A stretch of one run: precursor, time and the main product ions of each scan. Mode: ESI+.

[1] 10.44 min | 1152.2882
m/z;Rel. Int. [%]
158.9622;3.1
162.0487;3.2
216.9210;2.9
223.0622;4.3
225.0396;6.6
226.9473;14.3
228.9517;2.8
262.9231;3.0
294.9415;4.4
298.0263;3.1
300.0779;3.3
355.0698;12.9
356.0743;6.8
357.0586;5.2
358.0772;3.6
359.0260;3.4
359.0534;4.9
360.0192;3.0
362.9280;7.5
371.0995;9.3
372.0851;4.4
373.0728;3.2
373.1074;7.4
406.9399;2.8
420.8810;3.4
430.0681;5.1
431.0753;5.0
437.1812;5.1
506.1064;3.6
540.9124;3.7
541.0666;2.8
608.8796;3.4
624.8048;2.8
634.8882;3.6
652.1698;2.8
1152.2948;100.0

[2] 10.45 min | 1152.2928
m/z;Rel. Int. [%]
158.9594;3.2
167.0545;2.5
216.9265;3.1
225.0466;3.4
226.0467;2.3
226.9524;12.6
239.0784;4.7
270.9767;2.7
285.0098;3.5
287.0133;2.3
299.0553;2.6
302.0591;2.4
317.0703;2.2
355.0754;8.7
356.0663;5.8
357.0758;3.7
358.0587;2.2
359.0287;4.0
361.0222;4.4
362.8698;2.7
371.1035;13.5
372.0749;2.7
372.1013;3.4
373.0535;2.6
373.0887;4.3
374.0976;2.4
430.0861;5.6
431.0928;5.1
437.1948;2.8
445.0658;2.2
445.1028;2.6
446.1354;3.2
447.1008;2.6
474.9039;2.8
545.0984;2.5
1152.2872;100.0

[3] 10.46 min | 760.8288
m/z;Rel. Int. [%]
106.9531;3.4
158.9645;15.0
200.9527;7.6
216.9236;36.5
218.0569;4.0
218.9196;14.9
219.0644;4.3
226.9520;100.0
227.9567;7.9
228.9711;4.4
233.9107;3.4
284.9200;8.6
286.0599;4.7
294.9062;4.7
294.9374;4.7
334.9744;3.8
352.8935;17.8
362.9322;5.0
393.2197;3.9
417.1682;3.9
420.8800;6.5
420.9209;4.7
422.8888;3.4

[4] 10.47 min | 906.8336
m/z;Rel. Int. [%]
158.9603;11.9
161.0191;4.7
216.9193;5.8
218.9119;3.7
226.9149;7.2
226.9499;100.0
227.9601;5.6
294.9216;7.0
294.9483;8.5
362.9230;35.5
430.9154;35.7
431.9180;3.0
498.9010;6.0
550.9185;2.7
566.8737;3.5
608.9818;2.9
634.9092;3.1
637.0059;2.7
836.6785;2.8

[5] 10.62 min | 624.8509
m/z;Rel. Int. [%]
149.0183;4.4
158.9624;20.9
184.9830;4.1
200.9521;5.8
212.9818;4.1
216.9220;48.4
218.8645;4.5
218.9199;10.0
226.9496;78.0
229.9092;4.2
283.2716;4.1
290.9201;7.3
329.9646;4.1
332.9477;4.1
351.0113;5.5
354.9006;5.6
355.1055;4.8
393.9693;8.3
413.9233;5.7
413.9697;5.7
455.9834;5.7
472.4961;4.2
475.9873;6.5
477.9856;7.7
540.0007;16.6
557.9968;5.4
558.0314;9.3
621.5121;4.8
621.8792;7.9
622.0233;100.0
623.0330;28.0

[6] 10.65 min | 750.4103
m/z;Rel. Int. [%]
158.9626;1.1
216.9221;2.4
218.9156;1.1
226.9521;4.4
653.3310;1.1
693.3118;2.1
693.3571;3.3
694.3430;1.6
695.3386;1.6
709.1996;3.4
709.3822;100.0
710.2147;1.6
710.3830;44.8
711.1186;1.5
711.2173;1.5
711.3815;48.2
712.3813;15.3
713.3911;2.5
750.4071;4.0

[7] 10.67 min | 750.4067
m/z;Rel. Int. [%]
158.9655;1.7
200.9493;1.2
216.9282;2.7
226.9050;1.3
226.9472;6.5
270.9735;3.2
294.9340;1.0
352.8779;1.2
616.5215;1.1
653.3069;1.0
693.3107;1.6
694.3447;1.4
695.3302;1.2
709.1950;4.1
709.3808;100.0
710.3836;39.3
711.1452;1.6
711.2228;2.4
711.3787;43.5
712.2784;1.7
712.3797;13.7
713.3886;1.8

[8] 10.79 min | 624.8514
m/z;Rel. Int. [%]
125.9952;4.0
134.9987;9.1
158.9633;35.7
214.0457;4.0
216.9215;48.1
218.0713;5.7
218.9203;6.8
226.9504;61.7
282.9766;4.2
373.9755;6.3
413.9755;5.0
415.9726;8.2
457.9931;9.1
477.9875;5.1
479.9607;4.1
539.9709;4.5
540.0105;16.5
557.9797;4.6
621.9267;12.8
622.0296;100.0
622.3923;4.2
623.0270;13.4

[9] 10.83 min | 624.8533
m/z;Rel. Int. [%]
135.0001;3.8
147.0069;4.0
158.9608;18.4
170.9886;4.0
176.0444;5.2
200.9570;4.0
213.0143;3.9
215.9656;4.8
216.9238;29.4
217.0859;5.7
218.0670;4.6
218.9233;12.1
226.9529;42.7
269.9232;4.7
283.0083;5.5
284.9140;3.8
287.9588;4.0
288.9146;3.8
342.0209;4.6
354.9160;3.8
359.1946;4.0
373.9633;4.0
393.9731;4.4
413.9731;6.1
455.9892;8.2
475.9996;4.7
477.9851;4.9
539.9937;17.1
541.0330;5.9
558.0090;5.4
622.0278;100.0
623.0334;26.6

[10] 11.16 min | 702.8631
m/z;Rel. Int. [%]
158.9612;25.2
176.0583;1.3
218.0458;1.4
226.9516;100.0
227.9589;3.5
228.9440;2.5
294.9359;10.7
362.9232;11.4
365.0142;1.4
430.9109;2.3
431.9119;2.5

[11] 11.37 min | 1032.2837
m/z;Rel. Int. [%]
200.9478;5.9
226.9180;9.6
226.9539;16.3
237.0775;89.8
238.0788;44.5
239.0565;16.9
239.0778;21.3
240.0779;8.5
241.0654;7.3
270.9734;4.6
294.9305;4.6
311.0960;9.7
312.0993;5.5
314.1150;4.4
348.9786;4.4
352.8986;7.2
353.8893;4.3
354.9011;4.5
362.9250;7.6
379.0544;4.4
420.8982;8.4
556.8415;5.1
1032.2789;100.0

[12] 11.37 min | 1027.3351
m/z;Rel. Int. [%]
158.9654;1.5
181.0115;1.7
181.0627;2.6
183.0692;1.6
216.9239;1.6
226.9485;7.6
227.0053;2.5
237.0782;100.0
238.0793;25.5
239.0784;9.2
240.0841;1.7
241.0770;2.2
258.9699;1.6
259.0450;1.6
270.9763;2.1
299.0604;2.3
300.0846;1.9
311.0957;7.5
312.1017;3.6
313.1068;1.6
362.9282;2.6
430.9376;1.8
535.1606;1.5
550.9360;1.5
566.8850;1.6
700.9800;1.5

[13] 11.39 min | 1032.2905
m/z;Rel. Int. [%]
158.9680;7.5
177.0287;4.8
221.9195;5.0
226.9490;19.7
237.0784;87.2
238.0812;34.6
239.0532;6.8
239.0795;42.5
240.0755;13.9
241.0764;11.6
244.9741;5.3
270.9427;6.1
294.9007;7.1
299.0455;5.0
311.0260;5.1
311.0938;8.6
362.9277;10.5
387.1009;6.4
420.8898;10.1
430.9278;9.1
488.8683;10.5
498.8903;8.8
556.8537;9.7
628.8907;4.7
683.1688;4.8
694.8453;6.3
1032.2848;100.0

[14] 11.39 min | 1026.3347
m/z;Rel. Int. [%]
149.0462;1.9
176.0645;1.7
181.0707;4.5
223.0694;3.1
226.9468;6.2
237.0319;8.0
237.0790;100.0
238.0780;27.5
239.0775;12.8
270.9805;3.6
311.0564;3.2
311.0949;7.4
312.0589;1.8
312.1076;3.1
313.1005;2.6
359.0363;2.7
384.9471;1.6
385.1139;1.9
430.9147;4.4
535.0156;1.8

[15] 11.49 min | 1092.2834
m/z;Rel. Int. [%]
158.9625;9.4
167.0460;8.3
168.0510;8.9
223.0562;7.7
226.9513;22.8
237.0540;13.7
237.0806;17.0
238.0795;21.7
239.0729;8.6
239.0934;9.7
240.0843;6.0
241.0686;8.9
266.9890;6.5
294.9329;5.5
297.1091;5.8
299.0598;6.9
301.0700;5.7
355.0665;16.9
356.0590;11.5
357.0598;10.4
358.0567;6.4
359.0241;9.3
360.0483;6.8
361.0268;9.4
373.0865;15.9
410.8607;6.4
429.0925;6.0
430.0479;8.0
430.1024;7.2
430.9242;9.2
432.9165;7.8
446.1082;5.8
504.0889;6.6
547.9851;6.4
557.7219;5.9
1092.2946;100.0

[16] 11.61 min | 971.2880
m/z;Rel. Int. [%]
158.9530;5.3
200.9524;6.7
226.8995;5.3
226.9506;100.0
270.9617;6.5
294.9372;14.7
358.9482;6.4
362.8589;3.7
362.9259;25.0
430.8369;4.0
430.9052;23.7
490.9649;3.5
494.9802;3.3
498.8167;3.2
498.8627;5.3
498.9061;11.2
557.8625;3.2
566.8964;3.8
600.9315;4.0
634.8633;3.3
905.6995;11.5
905.7574;18.7
906.7616;7.7

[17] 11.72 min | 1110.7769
m/z;Rel. Int. [%]
158.9675;13.4
226.8826;7.2
226.9538;100.0
294.9366;16.5
312.0614;4.7
362.9256;38.7
363.9306;6.2
430.9160;50.9
431.9288;7.1
432.9115;5.4
484.9344;4.6
498.8773;11.6
498.9118;21.0
556.8278;4.3
566.7551;4.6
566.8940;20.6
569.9655;5.3
634.8429;6.3
634.8790;10.9
635.8927;4.5
702.8589;8.0
702.9186;7.4
770.8386;9.0
838.8429;4.5
906.7733;4.5
907.8062;4.3

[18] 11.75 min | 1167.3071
m/z;Rel. Int. [%]
167.0648;5.1
216.9061;5.6
223.0669;8.2
226.9474;21.3
237.0756;17.4
238.0828;5.7
239.0729;10.2
300.0355;7.7
300.0611;9.5
301.0611;5.5
355.0714;13.0
356.0438;7.1
356.0741;16.5
357.0663;6.4
358.0105;7.1
359.0390;7.8
361.0298;7.9
362.0314;4.7
362.9379;4.5
372.0993;5.1
374.0933;5.1
404.9353;4.4
422.8748;6.4
430.0604;6.9
430.9062;10.6
431.0761;5.0
447.8773;4.7
488.8806;9.7
490.8492;6.4
498.9028;4.5
556.8695;6.6
634.8818;4.8
1165.0099;6.7
1165.1093;4.6
1165.3186;80.2
1167.3021;100.0

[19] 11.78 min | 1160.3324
m/z;Rel. Int. [%]
225.0487;7.3
226.9542;20.4
237.0785;56.6
238.0583;9.4
238.0833;9.8
239.0919;21.8
270.9692;8.6
297.0851;8.5
298.9718;10.5
299.0627;39.2
300.0603;14.4
301.0630;10.1
303.0276;8.7
355.0722;100.0
356.0433;7.4
356.0743;16.6
357.0678;11.4
359.0275;26.8
360.0249;14.2
361.0235;9.1
362.9202;9.6
371.1021;60.5
372.1078;18.5
373.0211;8.3
373.0599;8.9
373.0942;24.2
415.0351;13.6
429.0895;65.6
430.0878;17.4
431.0850;8.7
445.0810;12.1
445.1180;12.6
446.1111;7.4
446.1374;9.5
447.1217;12.0
505.1098;11.7

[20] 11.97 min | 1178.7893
m/z;Rel. Int. [%]
158.9618;14.1
174.9598;5.5
191.9617;5.7
226.9510;100.0
243.9438;5.4
270.9808;6.9
294.9394;10.7
298.0019;5.5
305.1026;6.0
362.8559;6.6
362.9217;49.7
364.9346;5.9
365.9809;5.5
381.0388;6.3
412.9500;5.9
420.8823;5.4
430.8498;11.9
430.9089;42.5
479.9108;5.2
498.8085;5.9
498.9050;55.0
566.8185;10.4
566.8858;36.9
567.8976;7.6
568.0391;6.2
634.8627;14.5
634.8910;12.7
702.7614;6.0
702.7935;7.7
702.8690;16.7
770.7727;6.2
770.8363;14.2
838.8183;6.1
883.8557;5.4
906.7897;5.5
906.8402;5.6

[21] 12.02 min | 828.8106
m/z;Rel. Int. [%]
107.9718;5.6
118.9719;4.8
158.9263;7.4
158.9641;13.2
175.9395;5.4
190.9675;5.0
200.9444;7.2
204.9843;4.4
216.8601;5.0
216.9231;29.9
218.9097;12.4
226.9506;100.0
227.9545;6.3
270.9703;6.8
280.9793;5.1
284.9149;6.8
286.0452;6.2
294.9298;11.8
306.9611;4.4
352.8301;5.3
352.8847;16.3
354.8966;6.1
362.9237;12.8
410.8679;4.6
420.8740;19.1
422.9898;4.9
430.8855;6.2
430.9208;9.2
465.0860;4.5
481.2751;5.0
512.8134;4.6
554.9617;5.0

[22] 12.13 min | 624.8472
m/z;Rel. Int. [%]
148.9325;3.6
158.9627;48.8
182.9774;5.6
200.9528;9.6
216.9211;68.6
217.9312;3.4
218.0726;3.2
218.9187;20.9
226.9505;68.8
247.9331;6.1
250.0403;3.5
283.9588;3.6
284.9028;4.1
289.9436;8.0
331.9569;5.9
332.0012;3.6
333.9489;4.1
350.9675;3.4
352.9191;4.2
386.9439;3.4
393.9479;3.7
393.9845;4.3
413.9687;4.1
414.9409;5.4
415.9872;3.9
455.9901;6.3
475.9893;7.9
477.9927;5.2
478.9924;5.6
540.0063;28.1
541.0008;6.5
558.0182;10.7
621.8434;5.8
621.9176;13.5
622.0255;100.0
623.0150;22.1

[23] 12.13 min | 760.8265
m/z;Rel. Int. [%]
134.9992;5.7
158.9376;2.9
158.9643;18.7
177.0467;2.6
184.0629;4.7
184.0816;5.2
190.9187;2.7
200.9544;8.5
216.9217;61.0
218.9187;17.3
226.9520;100.0
227.9431;3.6
227.9628;4.8
241.0652;2.6
284.9039;4.9
294.9383;6.4
352.9010;15.5
353.8994;3.6
354.8639;3.9
354.8866;4.6
362.9027;2.6
362.9287;4.4
366.9902;2.7
383.9084;3.4
407.9523;2.9
418.2027;2.5
420.8525;3.4
420.8824;6.0
421.9006;3.3
422.8850;7.1
430.9437;4.2
556.8741;2.8

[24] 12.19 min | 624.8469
m/z;Rel. Int. [%]
158.9243;3.3
158.9638;32.3
199.9809;2.6
200.9520;16.0
216.9240;17.7
218.9174;14.5
226.9498;34.5
228.9536;3.4
287.9144;3.3
289.8922;2.6
289.9371;3.2
294.9409;8.2
311.9441;3.1
331.9507;3.8
351.9698;2.9
352.8681;2.5
352.8962;4.6
353.8943;2.5
393.9349;2.7
393.9834;3.3
395.9665;2.6
413.9848;3.6
414.9798;2.8
415.9619;5.0
455.9627;6.0
475.9829;4.6
477.9803;8.0
540.0096;23.4
540.9698;3.0
541.0037;3.2
557.9539;2.9
558.0142;10.4
560.2301;2.4
621.9005;6.2
622.0302;100.0
623.0365;22.6

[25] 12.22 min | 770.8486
m/z;Rel. Int. [%]
158.9633;16.4
226.9501;100.0
227.9507;3.2
228.9572;2.1
294.9370;7.0
362.8485;1.3
362.9228;16.7
363.9361;1.1
425.8898;1.2
430.9120;10.3
498.9039;2.0
566.8984;1.6

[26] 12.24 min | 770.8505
m/z;Rel. Int. [%]
158.9636;15.9
226.9501;100.0
227.9539;3.4
228.9525;1.8
294.9391;5.1
362.8589;1.3
362.9227;15.8
363.9280;1.4
430.9110;11.7
498.8937;2.2
566.8932;1.3

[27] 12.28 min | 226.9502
m/z;Rel. Int. [%]
150.9647;2.7
162.9038;2.4
162.9373;2.2
162.9915;100.0
163.9924;4.5
164.9905;37.2
172.0871;2.7
172.9571;2.3
172.9849;11.6

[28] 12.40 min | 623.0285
m/z;Rel. Int. [%]
204.9665;3.9
206.9637;3.4
274.9320;4.0
289.9465;11.4
290.9261;5.0
309.9446;4.3
311.9421;4.1
329.9551;4.0
331.9500;14.1
333.9464;3.9
336.9487;3.5
349.9629;4.0
351.9543;7.4
352.9372;4.0
353.9627;4.4
354.9374;3.8
371.9676;3.6
373.9693;3.6
393.9664;25.2
395.9633;6.5
413.9167;3.7
413.9703;13.0
415.9691;13.3
416.9689;4.0
455.9885;20.9
457.9796;7.0
475.9883;20.4
477.8828;4.7
477.9876;37.2
478.9617;5.0
540.0085;100.0
541.0128;15.0
557.9485;6.8
558.0198;35.5
602.0223;4.8
623.0283;83.3

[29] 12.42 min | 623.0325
m/z;Rel. Int. [%]
204.9731;3.6
224.9825;3.3
245.9346;4.2
269.9380;4.5
274.9371;3.2
287.9480;5.9
289.9396;5.7
290.9286;7.1
291.9355;4.4
292.9312;5.2
309.9503;4.0
311.9474;5.4
329.9588;4.4
331.9564;10.1
333.9417;3.3
351.9586;7.6
352.9458;3.2
353.9562;4.4
373.9601;5.7
391.9706;3.3
393.9094;3.5
393.9710;21.8
395.9654;3.6
413.9771;13.4
415.9714;11.3
416.9566;4.6
455.9879;22.3
457.9862;9.9
475.9885;28.1
477.9886;41.5
478.9557;3.4
478.9998;4.1
540.0051;100.0
541.0049;9.1
558.0130;33.6
623.0320;84.0

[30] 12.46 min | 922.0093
m/z;Rel. Int. [%]
226.9471;4.8
301.1306;12.7
304.8879;3.7
402.1745;4.2
615.8431;3.3
677.9861;4.9
789.9863;7.0
922.0140;100.0

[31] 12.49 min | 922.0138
m/z;Rel. Int. [%]
131.0883;3.0
226.9207;2.9
301.1370;10.9
525.8057;3.0
677.9950;3.5
785.0782;2.9
922.0167;100.0

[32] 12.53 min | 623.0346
m/z;Rel. Int. [%]
125.9907;4.8
204.9742;3.8
245.9334;5.6
269.9358;5.3
287.9466;7.1
289.9438;11.4
290.9296;5.2
291.9384;5.4
292.9275;3.6
309.9496;4.2
311.9466;3.8
329.9521;5.0
331.9469;12.6
333.9456;6.9
349.9579;5.7
351.9571;8.4
353.9588;6.4
373.9636;5.5
391.9773;4.5
393.9700;23.8
395.9690;7.0
411.9767;4.6
413.9760;17.6
415.9746;14.6
455.9885;25.1
457.9884;5.3
475.9940;23.0
476.9943;3.9
477.9884;37.1
478.9833;7.3
493.9964;4.7
540.0065;100.0
541.0040;14.2
558.0157;40.4
602.0258;3.7
623.0320;96.4

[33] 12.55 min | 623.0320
m/z;Rel. Int. [%]
125.9901;4.9
245.9418;3.3
248.9774;3.2
269.9388;5.5
274.9271;3.6
287.9464;6.3
289.9449;9.9
290.9297;5.4
291.9343;3.5
311.9477;5.7
329.9552;4.4
331.9539;13.2
333.9432;3.9
351.9578;7.9
353.9558;4.3
371.9720;3.3
373.9626;4.4
391.9749;3.6
393.9709;24.0
394.9579;3.0
395.9682;3.8
413.9716;17.0
415.9731;11.6
455.9865;21.6
457.9820;6.7
475.9933;23.3
476.9921;3.4
477.9866;39.4
478.9907;6.9
494.0064;4.3
539.8729;3.6
540.0067;100.0
541.0109;13.2
558.0189;32.1
559.0187;4.6
623.0316;88.1

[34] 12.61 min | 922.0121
m/z;Rel. Int. [%]
225.0782;1.6
235.1864;1.3
260.9655;1.6
288.9076;1.6
300.9792;1.8
301.1395;6.0
302.1347;2.0
314.8716;1.4
565.9654;1.6
585.7567;1.3
622.0095;1.5
644.0006;2.0
677.9831;1.9
735.6500;1.6
739.9492;1.3
789.9689;1.4
836.7520;1.4
922.0186;100.0

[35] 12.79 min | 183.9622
m/z;Rel. Int. [%]
96.0488;6.4
96.9318;5.6
97.9668;34.0
98.9459;5.6
98.9634;5.2
102.9414;5.2
113.9639;63.8
114.9445;8.2
115.9712;5.7
116.9709;12.1
118.9429;13.7
128.9508;6.1
130.9631;12.5
131.9329;6.3
131.9736;100.0
132.9141;6.5
132.9656;11.5
136.9508;36.5
140.9329;7.4
141.9598;11.1
147.9622;8.8
148.9660;43.8
149.9793;12.4
150.9864;5.3
151.9630;5.8
154.9580;18.2
155.9722;11.2
159.9699;12.4
164.9480;11.4

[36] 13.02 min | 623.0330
m/z;Rel. Int. [%]
204.9740;4.2
287.9436;5.7
289.9438;7.5
290.9289;3.9
291.9359;4.3
311.9432;3.6
331.9549;12.3
333.9467;4.6
351.9587;9.1
352.9478;4.0
353.9525;4.9
373.9619;4.8
393.9701;28.1
395.9647;4.8
413.9764;15.8
415.9727;14.5
455.9865;19.4
457.9851;7.2
475.9971;23.3
477.9894;38.3
478.9834;5.1
540.0063;100.0
541.0089;12.3
558.0186;35.7
559.0214;5.4
623.0330;97.4

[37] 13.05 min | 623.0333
m/z;Rel. Int. [%]
125.9896;3.6
204.9718;3.4
247.9363;3.4
269.9388;4.0
287.9474;5.3
289.9440;8.9
290.9286;4.5
291.9402;5.5
309.9477;3.9
311.9469;3.7
329.9559;4.5
331.9529;14.4
349.9618;3.4
351.9583;8.1
352.9497;3.3
353.9534;4.7
373.9615;3.9
393.9727;25.2
395.9660;3.6
411.9795;3.4
413.9768;17.3
415.9711;16.8
455.9879;21.0
457.9841;7.5
475.9920;23.4
477.9886;38.9
478.9852;4.4
540.0065;100.0
541.0122;11.1
558.0167;36.1
559.0157;3.6
623.0319;84.1

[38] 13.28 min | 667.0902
m/z;Rel. Int. [%]
143.9990;2.7
248.9823;2.7
285.0189;2.8
291.8731;2.6
313.0985;2.8
441.7533;2.6
476.0035;3.5
477.9629;3.1
477.9965;6.4
539.9314;2.7
540.0111;13.0
541.0091;3.3
558.0164;5.3
601.9946;3.5
621.9193;15.5
622.0292;100.0
623.0339;16.8
624.0271;5.0

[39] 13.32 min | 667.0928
m/z;Rel. Int. [%]
241.9852;2.9
250.8660;2.0
284.9642;2.3
351.9705;2.1
393.9590;2.1
415.9809;3.7
475.9883;2.7
477.9941;3.6
478.9813;2.5
539.9564;2.6
540.0109;11.9
558.0200;2.7
621.8294;4.8
622.0293;100.0
623.0263;11.7
638.9847;2.2

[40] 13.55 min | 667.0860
m/z;Rel. Int. [%]
393.9435;4.0
457.9851;4.0
476.0091;5.4
477.9305;3.4
477.9735;2.9
478.0053;6.0
540.0057;13.5
541.0229;2.9
558.0121;3.7
621.8964;8.0
622.0289;100.0
623.0342;20.3

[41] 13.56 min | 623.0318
m/z;Rel. Int. [%]
125.9905;4.2
269.9387;5.8
287.9474;5.4
289.9407;7.7
290.9241;3.8
291.9370;4.5
329.9557;4.5
331.9522;14.1
333.9483;4.6
349.9625;3.6
351.9588;9.6
352.9455;4.7
353.9541;6.2
373.9627;4.4
393.9705;22.8
395.9685;4.6
413.9758;17.9
415.9728;13.3
416.9583;3.9
455.9877;23.2
457.9818;6.3
475.9940;26.0
477.9891;43.6
478.9876;4.9
540.0060;99.9
541.0101;11.6
558.0168;35.8
559.0234;4.5
623.0322;100.0

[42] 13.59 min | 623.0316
m/z;Rel. Int. [%]
125.9918;3.8
204.9743;4.5
245.9373;3.5
269.9359;5.6
287.9456;4.2
289.9401;7.6
290.9240;4.6
291.9365;4.0
292.9274;3.7
329.9550;4.6
331.9525;12.8
333.9508;4.9
351.9599;10.3
353.9547;5.0
373.9624;4.5
393.9699;24.1
395.9637;6.1
413.9791;16.2
414.9667;3.5
415.9709;15.1
455.9851;18.5
457.9803;7.6
475.9944;22.7
477.9887;44.6
478.9850;5.4
540.0049;100.0
541.0100;11.4
558.0162;34.1
623.0316;94.9

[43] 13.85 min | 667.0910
m/z;Rel. Int. [%]
187.9942;3.3
355.0780;3.4
464.1375;3.2
477.9919;5.4
539.9776;9.2
540.0070;10.9
557.8725;4.0
558.0298;5.4
621.7768;3.4
621.8690;5.0
622.0261;100.0
623.0069;9.2
623.0302;11.2
637.9942;3.3

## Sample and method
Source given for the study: animalia
Mass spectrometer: maXis
Preparation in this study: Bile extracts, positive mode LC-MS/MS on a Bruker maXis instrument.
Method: positive mode LC-MS/MS, maXis
Material: bile
Dataset: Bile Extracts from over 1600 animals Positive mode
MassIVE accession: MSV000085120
